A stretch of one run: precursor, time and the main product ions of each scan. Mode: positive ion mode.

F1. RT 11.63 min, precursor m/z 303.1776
strong (>30%): 231.8720 303.1756
medium (5-30%): 62.9795 102.0916 120.9899 187.0681 205.9398 211.1195 231.8968 245.8710
weak (<5%): 91.9816 91.9943 100.9818 226.1784 241.1989 247.0882 251.9905 283.0471

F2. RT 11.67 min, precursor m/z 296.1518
strong (>30%): 84.9596 124.1111 137.0789 153.0197 195.0383 253.1360 265.1429 267.1567
medium (5-30%): 84.9860 111.1016 149.9579 221.8101 239.0227
weak (<5%): 195.0817 253.2079

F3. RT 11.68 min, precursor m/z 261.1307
strong (>30%): 261.1314
medium (5-30%): 67.0533 84.9588 99.0434 128.0689 169.0554 181.0510 186.0209 201.0488 202.1602 215.8619
weak (<5%): 85.0102 85.0222 88.0763 128.1124 128.1335 179.0350 252.8838

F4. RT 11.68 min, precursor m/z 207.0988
strong (>30%): 84.9587 125.9627 152.0641 165.1087 166.1208 189.9717
medium (5-30%): 70.0261 125.9923 146.9104 165.1325 166.1803 190.0086
weak (<5%): 84.9988 190.0320

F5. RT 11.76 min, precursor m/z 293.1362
strong (>30%): 84.9592 113.0383 183.0757 293.1355
medium (5-30%): 86.9214 90.9773 102.0907 118.9182 145.0152 149.0110 163.9189 179.1195 183.1335 184.8538 211.0273 252.9420 261.1600 274.8558

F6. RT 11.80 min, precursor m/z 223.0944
strong (>30%): 80.0479 84.9590 96.9363 119.0843 140.9698 162.9057 223.0918
medium (5-30%): 138.9712 149.0234 207.0342 207.1012
weak (<5%): 84.9925 96.9654 119.1105 141.0064 162.9411 170.9069

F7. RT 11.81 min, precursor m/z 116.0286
strong (>30%): 60.9872 72.9866 75.0020 88.0779 88.9923
medium (5-30%): 71.0679
weak (<5%): 61.0209 73.0419 89.0423

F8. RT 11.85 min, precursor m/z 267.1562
strong (>30%): 113.9590 114.9487 123.0798 132.0803 167.0001 202.0182 206.1397 207.0276 225.1080 249.1604
medium (5-30%): 109.0244 123.0388 140.8755 154.8940 161.1157 169.0445 208.9820 228.8600

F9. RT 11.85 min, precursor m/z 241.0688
strong (>30%): 121.0980 123.0794 149.0945 150.9743 179.0690 186.0552 209.1687
medium (5-30%): 96.9039 109.0864 149.1937 151.1105 194.2034 196.9183 209.2123 212.8656 216.2745
weak (<5%): 121.1620 186.0937

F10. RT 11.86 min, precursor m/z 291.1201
strong (>30%): 84.9601 109.0630 160.1343 161.0642 189.0427 220.8584 244.8929 273.2246 276.1950 291.1184
medium (5-30%): 130.9422 134.1209 160.0774 161.0850 177.1091 242.2560 245.8713 246.1130

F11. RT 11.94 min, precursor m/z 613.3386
strong (>30%): 613.3400
medium (5-30%): 72.0802
weak (<5%): 70.0629 82.9443 86.0947 102.0522 159.1132 212.1448 243.1308 340.8638 440.7494 487.8055 525.7954 565.1377 578.6785 578.8343 602.3085 610.9186

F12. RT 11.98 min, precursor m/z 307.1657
strong (>30%): 89.0594 90.9755 242.1543
medium (5-30%): 67.0172 75.0641 76.0199 84.0457 110.9757 160.9880 161.0946 162.0192 203.1414 204.9737 215.0573 226.9944 280.1562 291.1575 292.2383

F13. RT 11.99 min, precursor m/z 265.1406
strong (>30%): 179.0706 249.1949
medium (5-30%): 91.0519 182.0473 191.0040 191.0671 193.1304 221.1979 222.7417 265.1367
weak (<5%): 95.0034 161.1910 191.1048 192.0565

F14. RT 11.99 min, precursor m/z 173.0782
strong (>30%): 68.9331 87.1009 91.0536 95.0709 96.9608 101.9397 133.0531 133.8952 160.0999
medium (5-30%): 68.9572 68.9675 91.9557 97.1261 101.9760 122.9030 133.1135 171.1098
weak (<5%): 73.9457

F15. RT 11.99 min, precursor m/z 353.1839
strong (>30%): 82.9427 97.8867 109.0223 128.0513 136.1096 174.0563 193.0928 209.0797 210.8775 220.0389 228.0704 246.8578 251.0552 263.1175 272.8908 279.0977 307.1128 311.1222

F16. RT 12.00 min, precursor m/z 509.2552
strong (>30%): 509.2553
medium (5-30%): 70.0660 87.0989 138.0542 291.0536 296.9614 327.2036 332.1303 365.0955 374.8222 398.9586 416.3755 438.8289 445.7951 450.7870
weak (<5%): 341.2097 402.3859 469.7320

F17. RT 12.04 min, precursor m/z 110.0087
strong (>30%): 65.0359 68.9828 78.9934 81.9354 82.0653 92.0576 94.9877
medium (5-30%): 64.9789 71.9578 82.0949
weak (<5%): 65.0035 65.0606 79.0266 95.0124 95.0293

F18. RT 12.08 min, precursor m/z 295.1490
strong (>30%): 173.8945 295.1510
medium (5-30%): 73.0300 79.0524 105.0849 120.0798 123.0392 123.1157 133.0607 135.1146 160.0402 179.0673 195.1327 197.0752 214.8659 220.1298 229.0776 238.1142

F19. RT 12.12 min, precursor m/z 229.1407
strong (>30%): 84.9582 113.9739 115.0111 156.9274 193.9870 229.1388
medium (5-30%): 154.9741 156.9611 182.1825 197.0805 198.9297
weak (<5%): 68.9922 104.0075 114.0064 115.0536 156.9842 183.1805 194.0618

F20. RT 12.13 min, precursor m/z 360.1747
strong (>30%): 90.9760 107.0266 132.0985 136.0592 142.1210 199.8483 264.9451 288.8496 289.0333 308.1675 310.2419 324.8659 345.1838
medium (5-30%): 136.0737 191.8549 284.1855 293.1388 321.2099

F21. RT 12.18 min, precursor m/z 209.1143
strong (>30%): 84.9583 99.9437 100.9914 125.0386
medium (5-30%): 84.9892 84.9985 99.9635 123.0107 125.0872 148.1173 152.9756 153.9040 169.0687
weak (<5%): 101.0361

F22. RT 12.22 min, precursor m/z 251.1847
strong (>30%): 70.9558 87.0781 97.0661 98.9719 128.9844 135.0799 157.1022 169.9026 190.1215 191.1315 210.0500
medium (5-30%): 120.0046 120.9743 132.9869 140.9862 181.1024 214.8555 235.9301

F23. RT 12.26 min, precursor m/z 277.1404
strong (>30%): 134.8877 176.0891 204.1314 211.8721 261.1087 277.1400
medium (5-30%): 82.9438 84.9575 145.0141 156.0907 173.1693 206.9933 211.1468 232.2314 234.1164 261.7291
weak (<5%): 176.1381

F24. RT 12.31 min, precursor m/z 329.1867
strong (>30%): 85.0251 89.0591 96.0789 253.1309 264.1233
medium (5-30%): 75.9887 135.0533 170.0235 199.0816 243.1380 250.8872 254.1293 254.8539 255.1174 257.1206 262.0837
weak (<5%): 131.0288 250.9002

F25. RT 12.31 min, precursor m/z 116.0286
strong (>30%): 60.0432 72.9872
medium (5-30%): 75.0013 76.0230 86.0153
weak (<5%): 60.0772 73.0359 78.9345 86.1185

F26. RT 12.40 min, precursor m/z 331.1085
strong (>30%): 69.9957 91.0513 179.0553 194.0353 232.8736 293.0250 316.1681 325.2131
medium (5-30%): 110.8456 116.0773 129.0939 159.1031 178.0641 195.7931 253.1297 271.9489 315.1841 316.2242

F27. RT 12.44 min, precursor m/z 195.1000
strong (>30%): 81.0017 82.9301 95.0474 124.9635
medium (5-30%): 94.9647 125.0102 141.0712
weak (<5%): 94.9750 125.0724

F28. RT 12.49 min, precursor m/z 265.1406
strong (>30%): 105.0125 107.0052 124.1105 133.1019 137.0593 140.0473 144.9970 174.8769 188.9253 204.8801 205.0516 221.0240 221.0942 222.1009 251.1728
medium (5-30%): 140.0967 206.9310 251.2067

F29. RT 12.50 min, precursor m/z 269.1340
strong (>30%): 84.9586 97.9676 154.0297 169.0474
medium (5-30%): 80.0232 95.0453 97.9959 122.9728 132.0639 157.9755 169.0992 171.0606 183.0607 208.0760 227.0839 238.1250 254.1041 255.7683

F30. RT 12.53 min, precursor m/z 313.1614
strong (>30%): 93.0303 112.0746 138.0640 183.0587 249.0409 313.1617
medium (5-30%): 84.0458 95.0827 140.1435 199.0896 228.0940 229.0509 229.0810 237.1077
weak (<5%): 95.1242 207.1925 249.1057 271.0775

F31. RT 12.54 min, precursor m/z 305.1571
strong (>30%): 305.1558
medium (5-30%): 72.0797 117.9873 145.0495 182.0102 211.0680 234.0752
weak (<5%): 82.0112 109.0757 173.8077 202.1080 207.8752 215.8632 221.0964 249.0390 267.0476

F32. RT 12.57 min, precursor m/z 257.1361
strong (>30%): 128.0782 154.9696 257.1344
medium (5-30%): 80.0493 100.9366 125.0254 137.0549 158.0826 194.8760
weak (<5%): 91.8814 115.8825 115.8919 125.0802 128.1401 155.0101 194.9069 232.8526

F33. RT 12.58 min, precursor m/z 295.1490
strong (>30%): 88.0725 103.0774 111.0429 295.1509
medium (5-30%): 191.0656 209.1168 251.1518 278.0995 278.1692
weak (<5%): 87.0283 88.1234 278.1432

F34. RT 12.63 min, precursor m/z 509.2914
strong (>30%): 509.2920
medium (5-30%): 139.0728 183.0856 291.1539 312.0479 336.1125 342.2709 351.8896 355.1885 393.3911 445.0342 446.7964 479.7457 487.2267 492.2803
weak (<5%): 398.9861 465.1022 465.8263

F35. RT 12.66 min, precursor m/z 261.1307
strong (>30%): 124.9889 125.0700 128.9991 246.1853 261.1290
medium (5-30%): 104.0702 125.0997 161.0924 207.9655 251.8760
weak (<5%): 104.0978 125.0214 125.0443 129.0419 144.9307 148.9109 214.1467 251.9082

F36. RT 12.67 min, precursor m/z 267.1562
strong (>30%): 209.0478 227.0554 267.1554
medium (5-30%): 84.9600 111.0435 123.0395 125.1159 135.0093 136.9488 139.1085 140.1068 153.0223 155.8712 169.0467 193.0737 196.1675 210.0490 237.0914

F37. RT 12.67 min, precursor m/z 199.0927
strong (>30%): 62.9988 69.0460 71.0831 81.0691 84.9572 87.9596 94.0740 96.9599 101.0424 102.0912 108.0420 142.1567 155.1422
medium (5-30%): 77.0352 113.9618 116.9989 120.9871 156.1451

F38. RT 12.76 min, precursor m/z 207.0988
strong (>30%): 86.0575 95.0843 122.9674 131.0821
medium (5-30%): 86.1227 147.0668 150.1014
weak (<5%): 95.1141 95.1277 123.0097

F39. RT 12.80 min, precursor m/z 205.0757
strong (>30%): 67.0530 72.0795 85.0662
medium (5-30%): 67.0762 67.0908 129.1189

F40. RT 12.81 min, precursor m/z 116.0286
strong (>30%): 70.0636 74.9985
weak (<5%): 75.0266

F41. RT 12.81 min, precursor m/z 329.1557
strong (>30%): 125.0458 220.8727 329.1543
medium (5-30%): 73.0628 78.9926 99.0680 116.1495 121.0632 265.8024 273.1665 283.1141
weak (<5%): 85.1112 220.9261 237.1710 266.1056 283.1504

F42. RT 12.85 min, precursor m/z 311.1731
strong (>30%): 87.0431 136.9290 172.2031 200.0491 202.1028 252.8285 311.1774
medium (5-30%): 141.1736 180.9777 202.9993 205.0811 252.9056 264.0427 266.0836 267.0691 283.9262
weak (<5%): 203.0307

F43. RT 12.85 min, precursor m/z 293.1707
strong (>30%): 96.9215 133.8732 136.0605 160.1319 160.9880 251.1257 252.1729 264.1649 266.0070
medium (5-30%): 121.0245 133.9115 160.1677 192.8143 234.9363 252.1921 261.7311 277.1369 277.2469

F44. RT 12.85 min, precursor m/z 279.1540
strong (>30%): 83.0110 129.9181 163.0714 201.0509 223.1298 279.1554
medium (5-30%): 129.9510 129.9700 166.0740 171.8582 188.0768 223.1721 238.1073 239.9727 249.9492
weak (<5%): 83.0316 165.1290 252.0548

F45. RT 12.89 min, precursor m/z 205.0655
strong (>30%): 83.0688 84.9598
medium (5-30%): 88.0391 130.8861 145.1672
weak (<5%): 77.0501 85.0012

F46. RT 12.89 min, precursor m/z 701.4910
strong (>30%): 701.4926
medium (5-30%): 249.1184 519.9420 547.1930 588.7856 594.9038
weak (<5%): 80.9463 305.1118 508.9318 522.8236 530.7878 570.7407 626.7811 648.3972 684.5927 686.6510 688.7136 699.5473

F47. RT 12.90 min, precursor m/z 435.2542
strong (>30%): 435.2513
medium (5-30%): 95.0453 123.1152 140.0763 180.0618 187.0004 189.0412 202.1106 208.0924 233.0676 282.1302 304.7956 392.1779 394.1870 399.0840 406.2142 414.7000 420.2631

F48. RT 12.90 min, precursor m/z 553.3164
strong (>30%): 553.3188
medium (5-30%): 213.1024 221.1133 280.1304 348.8607 396.8488 416.0041 465.7239 478.7221 484.7772 488.8762 499.0614 535.7699 536.9897
weak (<5%): 293.1353 343.2880 351.8904 497.1128

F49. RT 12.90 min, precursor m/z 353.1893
strong (>30%): 84.9100 90.9762 122.0278 159.1159 210.1080 237.1077 238.1080 289.1397 295.1458 309.1258 353.1896
medium (5-30%): 244.9557 247.8495 249.1053 298.8675 317.8476 318.1648 325.7785

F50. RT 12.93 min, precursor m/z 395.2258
strong (>30%): 89.0610 177.1096 181.0474 260.8514 271.0457 296.1521 362.7415 395.2292
medium (5-30%): 102.0898 116.0693 178.1210 188.1026 218.1748 251.1240 252.1248 265.1436 335.1402 381.7977

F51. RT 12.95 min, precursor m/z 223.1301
strong (>30%): 73.0644 74.0586 97.9455 137.9633 141.9350 149.0230 151.9198 165.0890 175.0377
medium (5-30%): 141.9684 201.8628
weak (<5%): 73.0955 97.9924 146.1572 149.0520

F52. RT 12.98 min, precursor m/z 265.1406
strong (>30%): 69.0330 90.9763 126.0886 265.1389
medium (5-30%): 163.9671 207.0993 242.9763 249.1452 249.1908
weak (<5%): 69.0744 91.0149 124.0004 126.1408 129.0717 207.1643 243.0255 249.2331

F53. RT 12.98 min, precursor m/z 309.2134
strong (>30%): 105.0705 109.0658 125.1125 126.0519 184.1706 193.0782 206.1499 208.0940 235.1711 250.1503 251.2076 279.1562 309.2143
medium (5-30%): 136.0713 191.1056 251.1257 252.2121 265.2218

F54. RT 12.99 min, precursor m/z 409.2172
strong (>30%): 409.2179
medium (5-30%): 101.0609 103.0366 112.8972 133.0868 241.0585 302.0966 327.6959 341.8778 347.2132 364.9922 377.2285 382.2662
weak (<5%): 123.0422 283.1555 338.1372 373.1566 379.8699

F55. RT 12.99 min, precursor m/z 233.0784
strong (>30%): 88.0746 95.0501 186.1841 197.8922
medium (5-30%): 84.9647 85.0645 133.9841 197.9399
weak (<5%): 186.2243 187.2237

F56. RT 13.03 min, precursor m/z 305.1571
strong (>30%): 305.1581
medium (5-30%): 90.9742 99.0467 129.0632 159.0641 224.8316 243.1532 244.2241 261.1415 262.1517 271.8160 275.1252 290.1810
weak (<5%): 115.0364 123.9968 214.9111 229.8943 289.1275

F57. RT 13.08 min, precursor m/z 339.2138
strong (>30%): 339.2131
medium (5-30%): 69.0322 82.9417 123.0782 123.1160 151.0732 164.8699 167.0356 167.0685 181.0453 182.1514 209.1151 230.1102 257.7576 258.8522 279.1656 294.1653 321.2004

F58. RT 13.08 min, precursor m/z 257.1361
strong (>30%): 68.0494 101.1127 216.8185 225.0702
medium (5-30%): 101.1375 123.0110 154.0984 172.9300 186.0206 225.1334 227.0888
weak (<5%): 172.9620

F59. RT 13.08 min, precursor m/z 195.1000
strong (>30%): 70.0630 84.9605 109.0629 125.9060 138.9620 166.0155
medium (5-30%): 76.9219 79.0267 106.0640 109.1025 164.0693 193.1623
weak (<5%): 79.0942 84.9862 109.1158

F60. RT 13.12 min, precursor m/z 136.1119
strong (>30%): 78.9505 88.0120 94.0665 96.0811 109.9395 136.1097
medium (5-30%): 82.0225 97.9517 109.9605 116.9334 121.0879
weak (<5%): 78.9829 96.1099 96.1245 97.9718 109.9852 121.0472

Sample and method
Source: Homo sapiens
Acquired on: 6540 Q-TOF LC/MS
Study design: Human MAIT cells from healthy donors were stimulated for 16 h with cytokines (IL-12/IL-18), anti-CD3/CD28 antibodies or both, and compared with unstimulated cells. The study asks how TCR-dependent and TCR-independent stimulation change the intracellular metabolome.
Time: 16 h
Material: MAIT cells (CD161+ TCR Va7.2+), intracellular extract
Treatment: unstimulated control
Data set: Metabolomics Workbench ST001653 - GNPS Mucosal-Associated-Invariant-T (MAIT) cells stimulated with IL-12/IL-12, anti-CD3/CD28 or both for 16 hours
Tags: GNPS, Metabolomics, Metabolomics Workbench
